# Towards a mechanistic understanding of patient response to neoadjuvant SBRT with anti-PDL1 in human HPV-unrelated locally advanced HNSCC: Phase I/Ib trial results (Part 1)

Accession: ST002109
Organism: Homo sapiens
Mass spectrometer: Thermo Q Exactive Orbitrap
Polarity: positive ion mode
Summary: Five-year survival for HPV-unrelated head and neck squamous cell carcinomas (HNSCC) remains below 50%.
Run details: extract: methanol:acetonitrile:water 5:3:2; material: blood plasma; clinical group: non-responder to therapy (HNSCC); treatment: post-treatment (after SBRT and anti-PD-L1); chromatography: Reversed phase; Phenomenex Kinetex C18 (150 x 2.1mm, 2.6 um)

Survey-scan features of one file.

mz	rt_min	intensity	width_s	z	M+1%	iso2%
182.093	1.57	3.3e4	9	-	-	-
130.159	1.57	3.1e4	3	-	-	-
305.178	1.57	3.1e4	6	-	-	-
117.091	1.57	3.0e4	5	-	-	-
264.180	1.57	2.9e4	6	-	-	-
334.116	1.57	2.8e4	5	-	-	-
763.179	1.57	2.7e4	2	-	-	-
103.039	1.58	1.9e5	9	-	-	-
283.263	1.58	1.1e5	68	-	-	-
712.751	1.58	6.3e4	15	-	-	-
669.701	1.58	5.2e4	12	-	-	-
138.091	1.58	4.4e4	3	-	-	-
142.123	1.58	3.5e4	8	-	-	-
101.035	1.58	3.3e4	15	-	-	-
150.091	1.58	3.2e4	13	-	-	-
373.080	1.58	3.2e4	4	-	-	-
762.179	1.58	3.1e4	10	-	-	-
632.190	1.58	3.1e4	3	-	-	-
212.092	1.58	3.0e4	10	-	-	-
333.119	1.58	4.7e4	19	-	-	-
196.126	1.58	4.6e4	48	-	-	-
703.825	1.58	4.1e4	6	-	-	-
112.087	1.58	3.2e4	3	-	-	-
613.164	1.58	3.0e4	2	-	-	-
208.097	1.58	2.4e4	3	-	-	-
488.879	1.59	2.4e5	16	-	-	-
196.097	1.59	3.1e4	7	-	-	-
362.983	1.59	3.0e4	4	-	-	-
521.117	1.59	3.1e4	12	-	-	-
227.982	1.60	3.8e4	9	-	-	-
102.536	1.60	3.4e4	2	-	-	-
185.153	1.61	5.6e4	61	-	-	-
153.054	1.61	5.1e4	8	-	-	-
235.071	1.61	4.7e4	14	-	-	-
489.883	1.61	3.7e4	6	-	-	-
157.013	1.61	3.0e4	2	-	-	-
372.101	1.61	2.4e5	77	-	-	-
255.232	1.61	1.3e5	68	-	-	-
640.795	1.61	1.1e5	3	-	-	-
171.993	1.61	9.5e4	20	-	-	-
157.086	1.61	6.2e4	19	-	-	-
739.755	1.61	5.5e4	10	-	-	-
202.107	1.61	4.3e4	18	-	-	-
269.247	1.61	3.7e4	9	-	-	-
129.091	1.61	3.4e4	5	-	-	-
185.128	1.61	2.9e4	10	-	-	-
107.086	1.61	2.5e4	3	-	-	-
685.202	1.61	2.5e4	3	-	-	-
152.107	1.61	2.4e4	3	-	-	-
225.148	1.61	2.3e4	4	-	-	-
181.086	1.61	2.3e4	3	-	-	-
622.997	1.62	1.1e5	3	-	-	-
183.065	1.62	4.2e4	29	-	-	-
632.237	1.62	3.9e4	3	-	-	-
539.146	1.62	3.5e4	6	-	-	-
225.185	1.62	4.2e4	46	-	-	-
263.149	1.62	3.2e4	14	-	-	-
716.738	1.62	2.9e4	2	-	-	-
168.102	1.62	2.6e4	6	-	-	-
97.040	1.62	2.5e4	3	-	-	-
179.106	1.62	2.5e4	3	-	-	-
698.728	1.63	1.2e5	16	-	-	-
147.065	1.63	7.9e4	11	-	-	-
99.513	1.63	6.6e4	46	-	-	-
682.750	1.63	4.6e4	15	-	-	-
159.101	1.63	4.0e4	7	-	-	-
716.701	1.63	3.8e4	7	-	-	-
132.989	1.63	3.4e4	19	-	-	-
143.081	1.63	3.2e4	5	-	-	-
466.128	1.63	3.2e4	3	-	-	-
173.081	1.63	3.2e4	13	-	-	-
100.048	1.63	2.8e4	3	-	-	-
255.195	1.63	2.8e4	2	-	-	-
158.961	1.63	3.0e5	28	-	-	-
355.069	1.63	2.0e5	68	-	-	-
714.702	1.63	1.3e5	12	-	-	-
207.032	1.63	6.7e4	18	-	-	-
114.972	1.63	6.1e4	30	-	-	-
169.977	1.63	5.6e4	4	-	-	-
631.377	1.63	4.6e4	4	-	-	-
674.756	1.63	3.6e4	13	-	-	-
167.977	1.63	3.2e4	5	-	-	-
241.216	1.64	7.1e4	66	-	-	-
130.966	1.64	4.3e4	12	-	-	-
305.178	1.64	3.4e4	4	-	-	-
429.089	1.64	3.3e4	4	-	-	-
689.806	1.64	3.1e4	4	-	-	-
211.133	1.64	3.1e4	14	-	-	-
203.091	1.64	3.0e4	6	-	-	-
251.185	1.64	2.1e4	2	-	-	-
228.232	1.65	3.5e4	10	-	-	-
731.855	1.65	3.5e4	7	-	-	-
730.744	1.65	3.3e4	5	-	-	-
702.750	1.65	3.1e4	5	-	-	-
165.091	1.65	3.6e4	4	-	-	-
150.027	1.65	3.3e4	4	-	-	-
115.070	1.65	3.2e4	2	-	-	-
140.082	1.65	2.9e4	2	-	-	-
190.993	1.65	2.9e4	3	-	-	-
163.112	1.65	2.8e4	2	-	-	-
186.956	1.66	1.1e5	27	-	-	-
137.987	1.66	7.8e4	17	-	-	-
300.061	1.66	2.7e4	2	-	-	-
150.055	1.66	2.7e4	3	-	-	-
630.192	1.66	1.9e5	61	-	-	-
129.046	1.66	1.4e5	2	-	-	-
731.703	1.66	1.3e5	5	-	-	-
687.864	1.66	1.2e5	9	-	-	-
759.696	1.66	1.0e5	6	-	-	-
638.761	1.66	7.6e4	10	-	-	-
672.831	1.66	7.2e4	3	-	-	-
722.708	1.66	6.2e4	4	-	-	-
699.862	1.66	5.9e4	3	-	-	-
292.912	1.66	5.6e4	7	-	-	-
166.050	1.66	5.0e4	48	-	-	-
705.211	1.66	4.0e4	7	-	-	-
715.701	1.66	3.3e4	2	-	-	-
359.028	1.66	3.1e4	8	-	-	-
215.164	1.66	2.9e4	14	-	-	-
112.087	1.66	2.5e4	2	-	-	-
199.096	1.66	2.4e4	3	-	-	-
87.056	1.66	2.3e4	3	-	-	-
194.117	1.67	7.1e4	3	-	-	-
356.383	1.68	1.3e5	9	-	-	-
364.370	1.68	5.9e4	13	-	-	-
155.081	1.68	2.4e4	2	-	-	-
667.175	1.68	3.9e4	6	-	-	-
169.061	1.68	3.0e4	2	-	-	-
214.089	1.69	1.3e5	4	-	-	-
539.867	1.69	3.0e5	7	-	-	-
522.839	1.69	8.6e4	1	-	-	-
114.073	1.69	8.0e4	36	-	-	-
586.804	1.69	6.5e4	2	-	-	-
151.099	1.69	5.3e4	4	-	-	-
357.066	1.69	3.7e4	17	-	-	-
144.037	1.69	3.2e4	5	-	-	-
129.046	1.70	2.0e5	6	-	-	-
541.864	1.70	8.3e4	1	-	-	-
264.090	1.70	5.9e4	5	-	-	-
444.857	1.71	1.2e5	5	-	-	-
155.800	1.71	1.1e5	3	-	-	-
192.054	1.71	7.0e4	2	-	-	-
569.778	1.71	6.1e4	3	-	-	-
401.994	1.71	2.8e5	2	-	-	-
646.800	1.71	2.6e5	2	-	-	-
633.751	1.71	1.7e5	4	-	-	-
634.790	1.71	1.4e5	2	-	-	-
596.767	1.71	1.2e5	2	-	-	-
317.951	1.71	9.0e4	3	-	-	-
342.959	1.71	8.3e4	2	-	-	-
554.754	1.71	7.5e4	2	-	-	-
615.191	1.71	7.3e4	3	-	-	-
571.757	1.71	6.5e4	5	-	-	-
625.761	1.71	6.1e4	5	-	-	-
69.560	1.71	5.1e4	3	-	-	-
204.434	1.71	4.7e4	2	-	-	-
331.284	1.71	4.7e4	2	-	-	-
117.080	1.71	4.7e4	2	-	-	-
185.081	1.71	4.6e4	3	-	-	-
158.075	1.71	4.2e4	2	-	-	-
70.847	1.71	3.9e4	3	-	-	-
115.070	1.71	3.5e4	4	-	-	-
237.087	1.72	1.6e5	5	-	-	-
632.241	1.72	1.4e5	2	-	-	-
403.853	1.72	1.1e5	3	-	-	-
140.071	1.72	1.1e5	6	-	-	-
185.128	1.72	1.1e5	2	-	-	-
215.128	1.72	9.3e4	26	-	-	-
233.138	1.72	8.2e4	14	-	-	-
445.862	1.72	7.2e4	2	-	-	-
614.367	1.72	7.1e4	2	-	-	-
368.393	1.72	6.3e4	5	-	-	-
100.051	1.72	5.6e4	4	-	-	-
124.051	1.72	1.1e5	67	-	-	-
141.054	1.72	5.9e4	3	-	-	-
653.733	1.72	5.9e4	3	-	-	-
213.148	1.72	5.3e4	5	-	-	-
200.091	1.72	4.8e4	21	-	-	-
367.891	1.73	3.1e5	6	-	-	-
95.086	1.73	3.1e5	2	-	-	-
173.130	1.73	2.9e5	1	-	-	-
119.086	1.73	2.9e5	1	-	-	-
109.102	1.73	2.5e5	2	-	-	-
159.092	1.73	2.4e5	2	-	-	-
144.081	1.73	2.2e5	2	-	-	-
170.117	1.73	2.1e5	2	-	-	-
132.081	1.73	2.0e5	1	-	-	-
521.901	1.73	1.4e5	2	-	-	-
641.737	1.73	1.1e5	7	-	-	-
115.076	1.73	1.0e5	4	-	-	-
130.065	1.73	9.0e4	1	-	-	-
256.175	1.73	8.6e4	2	-	-	-
81.071	1.73	7.3e4	4	-	-	-
116.053	1.73	6.4e4	5	-	-	-
95.061	1.73	6.0e4	4	-	-	-
150.128	1.73	5.7e4	3	-	-	-
195.102	1.73	5.6e4	2	-	-	-
71.050	1.73	5.6e4	53	-	-	-
704.212	1.73	5.4e4	2	-	-	-
297.242	1.73	5.2e4	3	-	-	-
